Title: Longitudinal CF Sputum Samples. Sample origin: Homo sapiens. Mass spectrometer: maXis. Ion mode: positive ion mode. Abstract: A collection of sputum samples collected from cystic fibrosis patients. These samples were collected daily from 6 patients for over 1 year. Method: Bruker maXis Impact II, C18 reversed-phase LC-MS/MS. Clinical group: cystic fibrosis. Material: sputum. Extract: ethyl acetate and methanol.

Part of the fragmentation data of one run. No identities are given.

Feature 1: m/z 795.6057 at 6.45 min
(120.084,4); (177.116,4); (184.074,100); (184.108,4); (185.074,6); (249.172,4); (254.117,4); (339.284,5); (340.288,6); (341.297,5); (413.719,5); (428.235,4); (502.319,4); (538.421,5); (558.418,4); (603.527,5); (606.557,15); (607.554,5); (608.561,7); (613.697,4); (738.985,4); (795.614,11)

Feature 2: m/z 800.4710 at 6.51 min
(86.098,4); (97.099,2); (120.971,3); (177.118,4); (184.074,25); (211.205,5); (252.269,3); (253.274,2); (282.278,100); (283.281,14); (284.281,4); (293.158,3); (299.965,3); (300.290,13); (301.300,4); (423.211,3); (493.494,2); (503.292,2); (523.175,3); (680.375,2); (796.433,3); (798.627,4)

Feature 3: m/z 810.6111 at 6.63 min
(102.069,4); (109.102,5); (123.045,5); (138.979,4); (140.070,5); (184.074,100); (207.999,46); (262.921,5); (265.252,7); (274.093,6); (274.845,4); (337.268,7); (339.298,10); (399.198,4); (472.377,4); (599.222,4); (603.536,5); (610.628,4); (627.527,6); (629.545,4); (637.308,4); (653.372,6)

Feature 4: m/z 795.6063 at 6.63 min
(136.123,3); (143.119,3); (184.074,100); (185.076,10); (227.922,3); (270.129,4); (283.017,3); (296.286,3); (297.170,3); (341.298,5); (352.281,4); (378.273,4); (405.206,3); (504.236,4); (524.294,4); (605.550,4); (606.557,16); (607.558,8); (635.543,5); (654.686,4); (663.704,5); (763.064,3)

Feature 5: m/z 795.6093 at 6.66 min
(85.064,4); (93.071,4); (129.103,3); (166.169,4); (184.075,100); (296.296,9); (399.354,5); (418.081,3); (421.341,4); (422.336,5); (428.119,3); (437.259,3); (578.354,3); (582.061,4); (605.540,7); (606.552,25); (606.685,3); (606.848,3); (607.553,15); (620.350,5); (781.728,4); (795.612,10)

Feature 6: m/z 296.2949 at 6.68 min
(86.108,5); (95.087,7); (111.081,5); (119.025,7); (125.002,5); (137.146,6); (140.995,4); (152.132,6); (166.066,7); (178.916,4); (182.960,5); (184.072,17); (190.954,6); (196.934,7); (205.938,5); (206.936,5); (213.957,7); (214.943,9); (219.154,7); (237.995,5); (296.293,100)

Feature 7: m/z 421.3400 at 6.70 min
(110.106,6); (122.058,5); (126.054,25); (127.059,4); (128.063,4); (136.075,6); (137.014,4); (163.027,3); (184.069,5); (190.104,4); (192.098,3); (206.151,11); (216.972,3); (254.274,4); (296.293,100); (297.300,19); (318.277,45); (319.281,10); (320.278,4); (363.336,70); (364.339,10); (421.343,13)

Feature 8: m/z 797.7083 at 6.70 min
(98.986,3); (104.112,2); (184.073,46); (185.075,3); (296.295,100); (297.298,14); (298.310,4); (318.274,3); (399.358,36); (400.362,11); (421.342,7); (422.345,5); (459.245,2); (496.334,14); (497.342,5); (518.310,3); (568.822,2); (640.602,2); (686.894,2); (794.592,5); (795.607,3); (797.716,2)

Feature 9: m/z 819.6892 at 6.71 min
(86.025,7); (120.084,9); (138.053,8); (184.073,49); (196.100,8); (262.091,7); (318.274,23); (322.168,7); (322.237,9); (368.145,7); (421.340,100); (422.339,37); (437.977,8); (463.201,9); (482.721,7); (496.368,9); (518.325,10); (592.247,11); (633.577,11); (634.598,8); (636.531,8); (699.240,10)

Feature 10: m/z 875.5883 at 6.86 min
(104.109,3); (155.012,4); (185.074,3); (229.128,3); (266.285,5); (284.301,5); (312.119,3); (332.816,3); (365.271,4); (395.252,7); (420.287,12); (421.289,10); (431.186,3); (438.297,100); (439.299,14); (440.304,9); (468.197,3); (477.323,3); (544.343,6); (546.353,3); (591.209,3); (614.578,3)

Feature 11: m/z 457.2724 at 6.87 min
(102.061,7); (123.037,6); (145.998,8); (176.991,17); (179.106,6); (189.089,5); (195.012,7); (214.028,8); (216.983,7); (239.138,5); (267.105,6); (281.137,5); (284.182,9); (284.292,5); (285.297,5); (335.018,6); (399.239,17); (417.236,100); (451.231,6); (454.280,6); (455.322,9); (455.348,9)

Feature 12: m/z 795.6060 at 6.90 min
(95.089,4); (104.110,2); (123.114,2); (125.004,2); (184.075,100); (185.075,10); (307.184,2); (312.971,2); (353.289,5); (373.179,2); (395.210,3); (493.231,2); (517.191,2); (522.268,2); (605.542,3); (606.551,17); (606.711,2); (607.557,9); (608.558,3); (716.348,2); (735.530,3); (795.607,4)

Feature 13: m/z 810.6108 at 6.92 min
(184.074,100); (185.078,8); (186.077,6); (208.001,24); (264.266,4); (265.268,4); (337.271,6); (339.287,11); (343.319,4); (366.135,6); (446.351,4); (448.334,4); (474.377,6); (517.706,5); (605.558,5); (625.310,4); (627.527,7); (629.562,5); (748.540,4); (792.667,4); (806.560,5); (810.601,13)

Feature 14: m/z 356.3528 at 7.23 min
(102.095,6); (102.122,4); (104.102,5); (106.090,10); (111.116,4); (120.084,8); (121.098,4); (139.123,7); (201.162,6); (231.086,4); (258.167,4); (259.149,7); (284.139,5); (294.317,5); (312.334,4); (323.239,4); (338.338,13); (339.338,10); (340.304,6); (340.358,4); (356.351,100)

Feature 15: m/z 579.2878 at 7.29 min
(125.133,8); (151.030,7); (155.014,10); (184.074,8); (185.071,7); (191.044,7); (247.235,8); (295.116,6); (301.141,100); (301.260,7); (302.143,28); (303.147,7); (304.217,8); (337.100,7); (341.302,8); (359.009,8); (405.141,7); (477.238,8); (489.340,6); (538.258,8); (557.295,10); (576.317,7)

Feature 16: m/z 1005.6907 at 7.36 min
(104.125,4); (136.121,5); (140.069,4); (184.071,9); (255.124,4); (366.180,5); (385.260,4); (441.233,6); (482.322,4); (487.288,4); (506.354,4); (524.370,100); (524.521,4); (525.375,33); (526.376,14); (546.339,7); (791.545,5); (830.999,4); (847.094,5); (892.531,4); (986.577,4); (988.477,4)

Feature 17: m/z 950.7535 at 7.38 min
(104.107,3); (133.092,3); (184.073,4); (210.116,2); (324.325,12); (382.218,1); (383.400,2); (427.388,9); (428.396,3); (449.368,10); (450.368,4); (506.351,3); (524.368,100); (524.450,3); (525.373,21); (526.373,2); (526.414,2); (605.548,2); (697.480,1); (702.124,1); (745.406,2); (950.746,4)

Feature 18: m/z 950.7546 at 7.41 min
(184.072,10); (316.124,4); (324.332,35); (325.327,8); (427.389,22); (428.392,8); (439.229,4); (449.370,47); (450.373,22); (524.368,100); (525.372,28); (583.332,7); (680.266,5); (694.524,4); (714.862,5); (756.484,4); (787.612,6); (798.018,4); (807.439,5); (874.569,4); (876.724,5); (950.746,13)

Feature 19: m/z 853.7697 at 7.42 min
(184.074,37); (313.274,2); (318.994,2); (324.325,100); (325.328,25); (326.334,9); (353.099,2); (366.141,2); (383.395,1); (391.373,2); (427.387,60); (428.391,19); (429.391,2); (443.264,2); (449.369,8); (450.380,3); (451.374,2); (577.519,3); (605.544,3); (673.520,2); (699.241,2); (853.774,2)

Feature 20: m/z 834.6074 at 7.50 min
(87.046,8); (89.072,8); (138.140,7); (184.075,100); (184.106,13); (186.083,8); (208.000,9); (361.270,12); (389.296,10); (459.209,8); (478.331,9); (483.981,8); (571.317,7); (575.487,10); (576.513,8); (577.509,19); (651.543,9); (695.641,26); (774.490,8); (818.581,8); (830.713,11); (834.604,11)

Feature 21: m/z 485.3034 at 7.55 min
(136.931,6); (140.070,4); (145.997,5); (163.145,4); (164.013,6); (176.996,16); (183.058,6); (197.075,4); (239.101,5); (240.091,6); (280.970,4); (294.313,4); (301.216,4); (310.308,6); (325.327,5); (382.985,5); (395.156,5); (427.259,14); (445.270,100); (464.342,8); (466.327,6); (483.378,7)

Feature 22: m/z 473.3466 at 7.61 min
(119.075,53); (123.044,95); (131.107,54); (137.060,66); (167.077,58); (179.104,68); (181.130,70); (184.084,92); (273.137,66); (283.260,74); (355.236,100); (362.024,63); (381.065,56); (413.223,73); (471.323,49)

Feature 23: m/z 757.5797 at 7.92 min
(168.066,3); (184.074,100); (184.120,1); (185.079,4); (204.085,3); (274.092,8); (292.104,3); (337.274,4); (338.283,1); (339.289,4); (363.286,1); (366.138,5); (367.149,1); (420.320,3); (502.500,1); (520.507,3); (521.513,2); (613.554,5); (614.555,3); (615.566,2); (618.588,1); (754.544,2)

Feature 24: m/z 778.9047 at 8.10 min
(184.075,100); (185.078,18); (269.230,12); (337.269,9); (339.289,11); (361.268,20); (363.287,8); (385.274,47); (386.275,16); (387.287,35); (389.303,18); (392.288,22); (393.300,9); (635.531,23); (636.538,14); (637.545,13); (639.575,24); (641.582,11); (723.494,9); (775.636,36); (776.564,21); (776.637,21)

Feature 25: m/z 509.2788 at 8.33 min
(165.094,5); (184.072,9); (193.083,4); (243.122,6); (264.052,5); (264.273,4); (279.159,4); (305.186,6); (309.127,5); (319.107,4); (377.190,5); (441.215,6); (453.222,15); (471.311,4); (505.519,4); (509.280,100)

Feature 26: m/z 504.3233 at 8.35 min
(123.040,3); (166.984,2); (184.080,3); (219.015,4); (246.996,4); (263.049,5); (264.057,5); (281.057,2); (319.111,42); (320.115,4); (337.118,4); (350.106,2); (361.268,5); (365.215,3); (375.170,100); (376.176,23); (378.183,3); (393.183,4); (431.230,18); (432.242,8); (487.297,7); (502.415,3)

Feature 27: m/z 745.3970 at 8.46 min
(184.074,100); (185.078,6); (232.078,1); (250.087,5); (251.088,3); (272.068,6); (273.071,1); (384.193,46); (385.197,12); (386.201,2); (402.206,2); (601.521,3); (603.531,1); (605.550,5); (606.554,2); (742.573,2); (743.578,2)

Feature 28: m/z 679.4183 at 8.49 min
(117.071,4); (127.078,6); (165.056,6); (184.075,31); (229.141,4); (230.144,4); (251.090,4); (251.164,4); (253.098,4); (266.300,5); (282.280,4); (316.126,4); (324.189,4); (377.159,4); (416.180,5); (435.186,4); (481.389,3); (495.402,5); (496.405,5); (563.404,3); (677.410,5); (679.417,100)

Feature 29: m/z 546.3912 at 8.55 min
(107.091,6); (118.087,6); (119.085,28); (120.091,8); (137.133,5); (177.168,8); (184.079,5); (245.148,6); (275.159,5); (281.933,8); (287.092,5); (369.346,5); (374.376,100); (375.385,34); (376.384,13); (392.391,43); (392.463,6); (393.404,5); (518.393,6); (529.383,7); (544.409,5); (546.388,17)

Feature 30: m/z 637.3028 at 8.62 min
(131.085,3); (134.111,3); (147.119,13); (159.085,3); (189.165,5); (239.046,11); (260.993,3); (308.194,2); (311.299,3); (337.022,25); (338.017,5); (338.054,4); (393.085,36); (394.089,5); (469.109,10); (470.109,4); (525.176,40); (526.182,19); (581.241,100); (582.249,52); (583.237,9); (637.302,25)

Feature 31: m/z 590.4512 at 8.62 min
(87.102,7); (104.110,81); (115.075,8); (125.001,18); (127.028,5); (181.020,5); (184.075,100); (187.091,7); (240.075,6); (240.109,12); (264.272,5); (271.278,6); (281.174,6); (282.155,6); (305.124,5); (332.330,5); (355.219,5); (547.544,6); (587.583,6); (588.440,19); (588.561,6); (590.452,99)

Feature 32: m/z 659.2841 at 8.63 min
(121.097,3); (126.061,4); (135.103,4); (202.068,4); (237.244,3); (264.270,3); (274.085,3); (293.099,2); (306.206,4); (433.174,4); (443.178,3); (523.457,3); (544.486,3); (583.242,5); (583.268,6); (584.270,3); (635.368,3); (640.308,3); (659.285,100)

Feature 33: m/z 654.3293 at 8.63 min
(115.077,6); (138.096,4); (239.042,4); (274.109,6); (282.280,4); (307.270,5); (320.226,4); (325.729,7); (337.021,12); (337.295,4); (341.151,5); (393.088,20); (469.114,4); (525.177,9); (526.178,9); (581.239,100); (581.292,12); (582.248,48); (583.255,8); (637.304,70); (638.311,23); (639.291,6)

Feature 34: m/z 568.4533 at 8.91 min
(98.069,8); (98.974,6); (102.091,6); (118.093,6); (123.117,7); (149.096,5); (170.051,6); (184.071,6); (193.077,6); (216.160,7); (282.277,20); (297.088,6); (310.306,20); (311.298,36); (312.311,7); (327.343,9); (368.353,100); (369.355,18); (394.369,8); (408.323,6); (437.223,6); (513.426,5)

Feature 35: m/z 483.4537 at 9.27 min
(89.088,8); (113.137,7); (133.067,10); (137.131,5); (138.139,7); (139.072,5); (143.083,5); (151.097,6); (237.112,6); (243.249,5); (330.342,4); (339.277,5); (380.388,100); (380.871,6); (381.393,32); (419.362,5)

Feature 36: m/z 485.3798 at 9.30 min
(293.171,2); (337.202,3); (380.344,2); (380.389,22); (381.392,12); (382.387,2); (483.512,2); (485.380,100)

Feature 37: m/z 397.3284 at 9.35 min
(154.097,6); (161.012,8); (167.043,5); (184.071,14); (191.025,8); (192.006,5); (249.120,6); (258.142,6); (262.076,6); (296.298,5); (335.140,9); (379.324,5); (394.211,5); (397.328,100)

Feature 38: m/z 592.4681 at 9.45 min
(97.103,9); (97.959,9); (104.109,100); (105.110,10); (109.104,7); (125.001,14); (151.110,7); (184.074,22); (225.045,9); (236.098,9); (267.155,6); (281.292,7); (293.181,5); (329.081,6); (353.190,6); (469.275,7); (492.466,7); (518.431,6); (577.138,6); (590.453,6); (592.469,52)

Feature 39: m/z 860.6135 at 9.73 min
(95.096,3); (146.982,6); (184.076,100); (185.082,4); (186.076,5); (262.252,18); (280.264,3); (500.465,3); (518.493,21); (519.497,3); (675.525,4); (676.540,4); (680.551,3); (744.600,7); (745.593,5); (799.529,4); (842.597,6); (856.725,7); (857.724,10); (858.593,4); (858.653,3); (858.723,3)

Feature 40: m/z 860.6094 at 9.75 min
(184.074,100); (185.078,19); (186.079,3); (250.258,3); (262.252,17); (263.255,3); (280.259,4); (283.022,3); (385.279,4); (500.479,5); (501.474,3); (518.494,29); (519.501,14); (520.505,3); (799.532,6); (800.537,6); (842.599,3); (843.595,3); (856.714,5); (857.715,5); (858.612,10); (858.721,4)

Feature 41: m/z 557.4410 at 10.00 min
(99.046,3); (557.441,100)

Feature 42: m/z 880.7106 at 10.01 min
(146.982,3); (184.075,100); (184.119,3); (283.994,3); (305.975,4); (466.335,2); (467.290,2); (527.302,2); (538.522,3); (539.513,5); (556.534,8); (577.524,3); (657.449,3); (666.576,3); (671.633,3); (723.479,3); (819.622,4); (821.597,2); (877.684,8); (877.880,3); (878.685,8); (880.706,15)

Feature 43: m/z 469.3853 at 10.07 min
(95.087,3); (167.009,4); (240.230,10); (268.270,3); (414.382,3); (466.522,3); (467.439,4); (469.387,100)

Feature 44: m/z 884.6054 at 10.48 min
(135.111,5); (183.140,5); (184.077,31); (208.173,5); (219.094,5); (253.165,5); (284.264,4); (305.983,10); (502.393,8); (509.277,6); (686.601,4); (703.541,6); (816.613,5); (880.690,6); (884.603,100)

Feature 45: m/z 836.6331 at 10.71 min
(124.989,5); (146.983,12); (164.992,20); (177.127,9); (184.076,100); (337.275,10); (387.289,5); (473.384,6); (491.300,6); (548.313,6); (651.536,12); (652.536,11); (653.542,12); (678.494,5); (766.548,5); (767.572,5); (775.511,8); (777.587,9); (779.507,9); (810.560,6); (833.552,7); (834.612,10)

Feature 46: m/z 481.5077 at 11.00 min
(123.043,5); (123.156,3); (137.130,7); (155.021,4); (186.220,15); (193.089,4); (193.190,4); (214.256,21); (226.222,3); (242.283,3); (253.210,3); (266.109,3); (267.157,5); (270.317,31); (292.135,4); (292.169,6); (307.226,4); (310.303,4); (351.183,5); (433.240,4); (478.326,4); (481.505,100)

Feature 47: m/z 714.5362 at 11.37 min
(99.080,7); (100.076,6); (121.101,5); (153.176,9); (184.073,100); (264.158,6); (293.291,5); (307.154,6); (307.252,5); (307.271,6); (337.277,4); (425.203,4); (437.166,4); (481.274,5); (544.407,4); (557.192,4); (573.490,6); (577.508,10); (627.600,5)

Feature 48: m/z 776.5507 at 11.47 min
(113.058,3); (146.983,5); (164.004,3); (184.073,100); (184.132,3); (185.077,16); (186.074,4); (361.274,3); (387.292,5); (389.307,6); (575.502,5); (577.508,4); (597.480,4); (637.549,8); (721.477,10); (731.491,3); (732.504,4); (733.506,3); (735.534,6); (772.615,6); (773.522,3); (774.538,7)

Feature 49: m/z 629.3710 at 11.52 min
(177.137,6); (253.158,6); (255.124,6); (262.252,7); (264.275,5); (266.281,7); (268.292,5); (293.123,6); (293.216,7); (298.285,6); (428.192,5); (442.206,5); (498.268,5); (532.834,7); (553.341,5); (554.331,5); (570.495,5); (585.549,10); (587.541,5); (614.639,6); (627.506,5); (629.370,100)

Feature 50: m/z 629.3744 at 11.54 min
(115.077,6); (121.102,6); (239.132,5); (251.121,4); (257.103,4); (259.022,4); (267.111,4); (269.138,5); (309.227,8); (312.185,5); (335.214,4); (353.310,4); (475.307,5); (497.289,5); (585.530,13); (609.403,4); (613.584,6); (627.522,9); (629.369,100)

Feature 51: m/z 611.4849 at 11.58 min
(141.017,6); (167.026,7); (177.168,7); (198.116,6); (222.149,10); (228.202,6); (229.222,7); (237.113,6); (255.117,7); (277.149,6); (280.261,10); (282.269,7); (283.262,10); (286.317,7); (294.994,8); (308.295,6); (309.174,7); (310.314,11); (341.363,11); (381.250,6); (450.266,8); (611.488,100)

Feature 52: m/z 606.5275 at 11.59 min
(87.046,9); (199.168,16); (202.161,7); (211.091,6); (219.135,7); (227.203,100); (228.201,22); (229.205,11); (268.298,7); (281.286,7); (303.194,7); (313.276,8); (321.202,9); (323.148,7); (323.286,6); (345.236,7); (368.977,6); (391.253,8); (495.252,7); (590.634,7); (603.405,7); (603.466,7)

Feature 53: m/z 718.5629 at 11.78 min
(109.105,3); (111.117,2); (120.970,4); (164.009,7); (184.073,100); (185.080,7); (195.094,3); (221.229,4); (227.126,2); (261.231,2); (321.140,3); (339.288,4); (356.072,2); (368.227,3); (387.269,3); (434.255,2); (480.335,2); (577.517,11); (578.516,3); (581.496,3); (679.457,7); (718.571,3)

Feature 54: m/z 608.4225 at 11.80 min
(143.106,5); (167.057,4); (171.140,4); (197.094,5); (201.122,6); (207.013,3); (219.097,3); (263.160,4); (286.305,5); (294.137,5); (296.231,4); (310.316,9); (340.367,6); (351.226,6); (386.323,5); (587.593,4); (605.461,3); (608.419,100)

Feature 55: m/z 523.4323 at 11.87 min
(83.054,8); (104.109,6); (109.103,7); (125.056,4); (137.098,5); (139.074,4); (173.129,7); (184.078,6); (195.054,5); (227.211,5); (228.235,5); (234.163,5); (250.250,12); (251.135,5); (264.263,6); (269.277,6); (282.278,4); (293.183,4); (351.171,5); (455.218,5); (521.420,5); (523.435,100)

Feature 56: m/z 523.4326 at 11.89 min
(98.097,6); (123.044,4); (123.085,5); (124.108,5); (150.069,7); (163.069,4); (184.063,7); (208.096,4); (222.115,4); (251.126,4); (256.253,4); (258.238,5); (259.198,4); (270.141,5); (309.069,6); (309.199,5); (321.219,6); (363.208,4); (405.230,4); (421.223,5); (521.256,5); (523.435,100)

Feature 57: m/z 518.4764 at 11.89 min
(95.089,8); (112.121,8); (161.131,6); (184.075,11); (199.023,8); (199.168,22); (209.110,6); (211.155,10); (227.200,100); (228.201,21); (237.161,8); (259.157,5); (277.180,6); (311.152,7); (333.204,5); (337.269,5); (361.271,7); (401.342,5); (420.315,6); (467.389,9); (515.326,5); (515.418,6)

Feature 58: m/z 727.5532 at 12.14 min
(81.072,10); (93.070,8); (97.067,6); (137.103,6); (163.160,8); (164.009,13); (264.270,5); (305.281,6); (307.298,9); (337.277,100); (338.280,22); (339.288,41); (361.277,7); (363.291,10); (390.277,7); (392.296,8); (585.530,18); (586.505,7); (669.451,6); (681.467,6); (683.493,7); (724.521,12)

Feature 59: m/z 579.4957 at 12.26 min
(95.090,57); (150.142,71); (153.051,50); (165.053,48); (227.201,49); (264.258,41); (266.276,40); (280.128,42); (282.274,80); (293.133,58); (295.268,40); (296.297,100); (310.312,78); (323.158,46); (323.258,46); (327.334,49); (363.277,37); (387.190,37); (389.340,37); (541.316,39); (544.317,52); (577.320,42)

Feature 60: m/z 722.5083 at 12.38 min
(109.104,11); (111.118,11); (120.966,29); (141.180,10); (151.150,9); (164.009,37); (175.157,13); (184.076,100); (185.078,14); (203.180,11); (279.265,13); (319.258,9); (337.274,32); (386.256,17); (439.220,12); (559.512,20); (581.481,17); (585.525,18); (679.461,76); (680.465,25); (720.595,8); (722.508,67)

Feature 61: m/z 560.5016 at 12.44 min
(115.076,3); (123.042,3); (125.102,3); (139.075,3); (146.109,4); (147.121,6); (151.125,5); (229.198,4); (239.123,4); (245.152,4); (253.142,3); (264.268,3); (296.064,4); (325.151,3); (348.303,4); (487.371,3); (517.386,3); (558.446,3); (560.499,100)

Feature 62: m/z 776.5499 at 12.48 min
(137.134,9); (157.092,7); (164.009,24); (184.075,100); (185.077,20); (203.181,9); (271.133,7); (287.246,7); (385.292,7); (387.293,17); (517.255,7); (597.482,20); (631.596,7); (633.533,25); (721.469,16); (731.492,35); (732.515,12); (733.512,14); (734.515,10); (772.612,8); (774.537,51); (774.617,9)

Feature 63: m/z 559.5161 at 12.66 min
(130.100,6); (149.090,9); (164.084,6); (165.092,5); (179.103,6); (197.076,5); (199.103,10); (205.061,9); (207.093,5); (219.135,8); (240.205,7); (253.016,7); (254.111,6); (256.133,9); (289.216,10); (309.210,6); (360.204,5); (375.256,7); (431.177,7); (557.318,7); (557.448,8); (559.517,100)
